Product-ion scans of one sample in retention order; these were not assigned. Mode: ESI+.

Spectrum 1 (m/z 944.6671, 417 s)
104.108:70 292.306:47 464.322:335 465.323:40 480.293:62 480.354:999 481.359:352 482.365:223 483.365:56

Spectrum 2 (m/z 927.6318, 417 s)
155.012:41 184.080:44 310.322:53 446.309:67 464.321:999 465.324:217 466.335:141 496.340:41

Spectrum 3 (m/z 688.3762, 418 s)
120.045:110 122.061:66 150.057:54 152.072:44 166.053:999 167.055:80 168.069:69 178.050:49 184.067:86 196.064:558 197.069:69 214.074:885 215.079:101 232.085:312 233.089:44 341.311:630 342.314:199 604.334:74

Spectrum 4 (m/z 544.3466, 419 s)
104.109:194 109.076:64 125.005:60 126.051:44 184.077:999 485.275:219 487.283:47 544.352:53

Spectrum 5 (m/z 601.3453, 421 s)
95.088:44 98.985:54 155.013:197 261.040:44 341.310:999 342.314:225

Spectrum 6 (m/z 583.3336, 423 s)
95.088:42 98.986:154 104.107:63 109.105:51 123.119:44 125.002:62 155.012:999 184.074:143 267.274:47 341.310:154 342.309:43

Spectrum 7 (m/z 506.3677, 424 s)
86.098:112 104.108:597 125.002:236 181.030:173 184.077:999 240.103:117 506.372:87

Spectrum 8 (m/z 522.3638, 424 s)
104.108:168 125.002:52 184.076:999 185.079:81 341.310:124

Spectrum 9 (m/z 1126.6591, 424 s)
341.311:999 342.315:189 508.318:80 522.359:41 526.325:484 527.326:174

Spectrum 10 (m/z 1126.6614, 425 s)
106.051:95 260.056:43 341.312:671 342.314:145 421.278:177 422.283:51 508.313:229 509.317:67 526.323:999 527.327:267 528.330:51

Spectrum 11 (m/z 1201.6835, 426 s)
341.310:999 342.316:177 343.317:64 421.280:93 526.319:149 527.332:67 565.332:75 566.322:42 583.335:439 584.336:189 601.343:62 602.341:41

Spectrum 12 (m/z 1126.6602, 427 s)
106.052:123 341.310:485 342.313:120 421.278:191 422.283:60 508.312:261 509.313:85 526.323:999 527.326:252 528.329:55

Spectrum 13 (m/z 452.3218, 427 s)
280.304:999 281.307:242 298.315:242 299.313:46 378.285:46

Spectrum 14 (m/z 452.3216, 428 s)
155.010:46 280.304:999 281.309:179 298.315:148 299.314:52

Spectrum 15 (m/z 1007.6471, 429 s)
341.312:999 342.313:198 421.279:85 480.348:56 482.333:265 483.332:66 496.348:44 508.321:70 526.319:100

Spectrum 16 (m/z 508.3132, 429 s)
86.097:93 104.109:304 124.999:83 145.101:52 155.012:239 181.026:45 184.049:84 184.076:999 185.081:48 196.042:44 506.373:49

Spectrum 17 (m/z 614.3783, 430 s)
86.057:42 95.087:62 98.059:41 122.062:179 140.073:276 158.084:413 159.087:51 176.096:421 181.157:57 201.091:42 220.041:257 239.236:47 276.072:41 285.279:40 294.074:136 330.247:60 341.310:999 342.315:332 542.315:108 543.331:72 560.341:53

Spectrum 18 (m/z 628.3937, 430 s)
106.066:145 122.063:501 123.064:56 124.079:57 134.062:54 140.074:140 152.074:410 153.080:74 170.082:210 188.095:999 189.101:183 206.108:245 220.040:595 250.047:81 276.069:484 294.323:55 330.253:57 402.335:57 544.352:772 545.355:213 546.360:92 592.368:67

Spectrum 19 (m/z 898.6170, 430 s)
88.041:98 106.051:126 155.012:70 173.025:54 260.057:101 341.311:999 342.316:263 421.281:263 422.284:115 508.313:151 509.320:64 526.326:407 527.328:141 528.317:46

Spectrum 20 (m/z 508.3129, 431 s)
80.050:47 98.986:136 104.110:296 121.069:43 125.002:131 133.103:75 144.090:43 148.998:46 155.015:226 159.118:53 168.108:44 181.027:77 184.076:999 185.084:41 196.100:64 240.101:54 258.127:74 270.240:41 354.301:85

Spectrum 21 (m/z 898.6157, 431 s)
106.034:53 106.053:134 155.016:147 242.045:67 260.059:61 267.273:109 311.253:44 341.311:999 342.316:296 354.305:44 421.279:369 422.285:90 423.289:44 438.316:45 508.309:118 509.310:58 526.261:59 526.320:328 527.317:98 528.331:52

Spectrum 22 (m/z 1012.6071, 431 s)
88.041:90 104.108:76 106.052:155 155.012:64 184.075:56 242.051:70 260.060:77 341.258:54 341.311:999 342.282:48 342.317:337 343.317:49 354.310:80 421.276:497 422.284:130 484.331:48 508.314:320 509.309:101 522.360:61 526.322:952 527.277:56 527.330:177

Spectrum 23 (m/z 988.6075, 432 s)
106.053:183 186.024:54 260.059:97 341.311:999 342.314:272 354.304:99 355.294:50 421.275:349 422.285:94 496.348:64 508.315:430 509.317:102 522.382:60 526.218:47 526.323:714 527.330:256 528.334:80

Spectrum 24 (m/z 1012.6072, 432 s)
88.042:51 106.052:280 260.058:116 313.284:45 341.240:41 341.310:999 342.315:274 343.324:92 421.281:333 422.280:131 466.319:41 482.344:50 483.336:108 484.349:116 508.309:297 509.311:76 510.327:41 526.322:688 527.329:251 528.331:48

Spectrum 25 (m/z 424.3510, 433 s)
85.030:999 86.034:148 93.074:84 95.080:49 99.081:54 109.103:117 121.106:62 133.104:137 135.117:56 137.135:95 144.106:390 145.101:49 156.017:69 163.150:56 175.152:60 176.152:85 189.168:63 203.186:58 219.218:54 245.231:76 263.245:105 424.350:581

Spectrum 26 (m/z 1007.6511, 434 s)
341.313:332 342.316:74 421.281:49 464.325:174 482.336:999 483.338:271 526.323:67

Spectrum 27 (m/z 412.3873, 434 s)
102.093:209 255.237:999 256.241:246 272.262:76 312.295:773 313.300:50 412.391:74

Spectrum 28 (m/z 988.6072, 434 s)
88.041:147 106.053:202 155.015:157 173.023:67 184.078:122 242.047:85 260.059:62 341.310:999 342.316:281 354.307:100 421.280:389 422.278:55 482.337:124 504.316:88 508.307:192 509.337:57 522.370:112 524.393:57 526.262:54 526.326:601 527.331:110 528.355:56

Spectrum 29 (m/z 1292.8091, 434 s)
341.307:58 482.334:811 483.337:249 526.325:999 527.331:250 1007.646:234 1008.641:133 1051.553:40 1051.652:262 1052.663:141

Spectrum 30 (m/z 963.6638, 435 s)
341.313:252 342.316:57 464.325:168 465.327:41 482.335:999 483.339:237

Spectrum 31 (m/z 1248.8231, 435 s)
482.336:999 483.338:296 526.328:108 963.662:170 964.671:67 1007.657:159 1008.654:96

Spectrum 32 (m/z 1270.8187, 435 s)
464.331:45 482.335:999 483.335:192 508.311:49 524.387:47 526.324:300 527.331:132 963.659:110 964.663:44 1007.654:374 1008.657:126 1009.665:53 1051.637:60

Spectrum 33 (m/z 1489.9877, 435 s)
482.335:999 483.339:260 484.348:82 524.378:104 526.334:59 963.662:762 964.678:364 965.677:109 1007.653:343 1008.655:202 1009.663:67 1489.986:58

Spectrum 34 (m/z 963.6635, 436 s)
341.313:299 342.317:69 464.325:189 465.327:52 482.336:999 483.340:236

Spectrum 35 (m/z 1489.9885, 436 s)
482.338:999 483.341:259 484.337:80 524.377:155 525.377:82 526.323:122 527.340:40 963.660:863 964.665:509 965.659:141 966.678:55 1007.643:360 1008.665:124 1010.663:42 1051.648:44 1489.998:55

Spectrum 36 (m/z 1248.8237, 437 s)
482.336:999 483.338:214 484.346:41 524.388:55 526.323:93 963.666:103 964.673:75 1007.656:110 1008.653:48

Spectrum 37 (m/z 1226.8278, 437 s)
341.311:44 464.322:60 482.335:999 483.331:279 484.344:51 524.389:60 526.328:524 527.328:218 528.334:73 963.663:175 964.655:131 1008.643:54 1051.664:68 1052.650:49

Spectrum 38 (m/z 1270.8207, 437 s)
482.258:87 482.335:999 483.338:287 524.395:187 526.334:541 527.337:235 963.674:110 964.676:114 1007.655:196 1008.657:131 1051.641:46

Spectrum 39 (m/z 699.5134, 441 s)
184.078:549 346.280:999 347.224:56 347.283:231 375.261:176 376.264:66

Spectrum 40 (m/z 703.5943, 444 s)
95.088:85 109.103:57 121.106:66 123.121:45 135.121:72 145.104:40 149.136:55 159.122:61 163.153:87 173.138:89 177.171:44 184.078:999 187.151:53 243.217:150 261.229:579 262.236:51 335.267:89 353.276:95

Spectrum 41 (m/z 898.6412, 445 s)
104.110:153 487.294:188 546.369:999 547.372:281 548.374:59

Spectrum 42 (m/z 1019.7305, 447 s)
104.109:264 184.075:210 496.295:87 496.353:643 497.304:54 497.351:164 524.387:999 525.380:256 526.394:118 599.449:47 1019.729:215

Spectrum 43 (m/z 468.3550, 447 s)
84.083:44 184.075:103 294.322:999 295.326:322 312.335:214

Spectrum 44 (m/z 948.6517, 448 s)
104.109:170 184.075:63 231.977:41 237.227:73 341.312:88 466.341:73 482.340:72 506.365:79 524.381:999 525.388:251

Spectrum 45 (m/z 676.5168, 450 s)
237.226:179 311.264:154 329.276:216 330.279:46 348.250:90 351.258:999 352.261:106

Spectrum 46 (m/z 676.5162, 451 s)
237.225:117 311.263:108 329.273:160 348.249:125 348.750:49 351.256:999 352.260:95

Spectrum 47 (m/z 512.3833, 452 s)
104.111:60 111.119:63 112.030:72 131.002:50 155.014:165 184.072:117 223.054:208 230.139:293 231.141:65 237.226:77 292.306:75 311.189:124 312.297:137 329.212:80 338.311:399 339.311:71 341.310:999 342.313:131 348.247:257 348.757:52 367.222:85 385.235:49

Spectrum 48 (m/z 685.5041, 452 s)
135.120:160 219.215:273 237.225:627 239.127:214 311.260:308 327.162:135 329.278:131 351.258:697 352.258:825 353.264:999 354.262:339 356.230:228 356.259:163 357.233:292 357.743:184 358.232:381 358.281:251 383.193:382 384.199:154 385.196:580 386.188:166 387.190:403

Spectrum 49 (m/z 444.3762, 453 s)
85.031:999 86.036:91 121.103:75 132.065:47 135.118:65 140.117:43 144.106:296 145.052:83 163.113:50 169.031:96 183.044:49 184.080:56 204.135:67 334.292:43 409.231:47 444.375:443

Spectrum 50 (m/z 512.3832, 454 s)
112.029:51 155.012:178 173.023:81 184.070:43 223.059:60 230.141:109 247.063:41 311.198:110 311.255:42 338.311:146 341.310:999 342.317:334 348.247:105 385.233:47

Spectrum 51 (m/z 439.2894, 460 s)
95.088:58 96.092:46 98.986:825 109.099:50 127.017:320 132.104:52 155.013:847 183.046:581 201.053:117 239.243:59 267.296:44 313.280:999 314.286:182

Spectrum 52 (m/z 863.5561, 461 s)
183.046:121 313.278:98 421.282:50 461.273:999 462.276:205

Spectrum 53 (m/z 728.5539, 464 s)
245.230:49 263.242:110 337.279:78 355.292:60 377.274:999 378.277:102

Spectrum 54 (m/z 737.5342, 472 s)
165.168:131 179.184:88 184.077:255 245.229:271 263.241:999 264.242:135 335.175:136 337.279:368 377.270:487 378.276:905 379.237:102 379.275:511 380.286:166 383.217:107 383.249:151 383.746:138 387.273:641 408.211:116 409.211:187 411.210:659 412.213:183 413.205:160

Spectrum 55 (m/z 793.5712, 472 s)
155.014:83 183.045:999 184.048:65 201.055:150 313.279:722 314.283:177 421.279:185

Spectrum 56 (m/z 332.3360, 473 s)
91.055:805 92.057:142 240.271:999 241.275:190 332.338:248

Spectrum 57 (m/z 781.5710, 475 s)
184.077:46 377.270:178 378.278:46 427.289:999 428.293:285

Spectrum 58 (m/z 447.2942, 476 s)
93.069:46 95.069:44 96.095:57 98.985:410 109.069:51 119.052:86 136.077:550 155.011:999 157.108:60 165.057:315 166.065:59 182.082:102 183.044:390 301.191:43

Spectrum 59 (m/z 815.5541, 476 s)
184.076:168 461.273:999 462.277:238

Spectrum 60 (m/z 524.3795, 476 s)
104.110:173 184.077:999 185.080:60 341.312:138 524.378:45

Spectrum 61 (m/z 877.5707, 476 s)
155.012:99 183.045:999 201.055:98 313.278:588 314.284:166 341.313:119 421.279:361 422.288:70

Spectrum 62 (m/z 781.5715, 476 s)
121.104:56 183.046:274 184.043:42 184.076:268 245.233:41 263.240:82 313.274:104 338.280:40 339.295:195 340.297:138 377.268:282 378.270:41 421.275:45 425.269:162 427.287:999 428.291:262 429.303:43 431.260:89

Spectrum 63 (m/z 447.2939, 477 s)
98.985:528 109.101:63 119.053:70 136.050:72 136.077:466 155.012:999 156.019:53 165.059:70 183.045:647 184.078:52 337.286:51

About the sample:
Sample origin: Mus musculus
MS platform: maXis
Preparation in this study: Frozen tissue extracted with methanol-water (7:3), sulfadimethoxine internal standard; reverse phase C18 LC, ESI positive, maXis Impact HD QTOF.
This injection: health: healthy; background: antibiotic treated (ampicillin, vancomycin, neomycin, metronidazole); material: stomach; extract: methanol-water (7:3); treatment: vehicle gavage; method: C18 reverse phase, ESI positive, maXis Impact HD
Project: Antibiotic Mice All Tissue
Keywords: Antibiotics, Bile Acids, Mice tissue
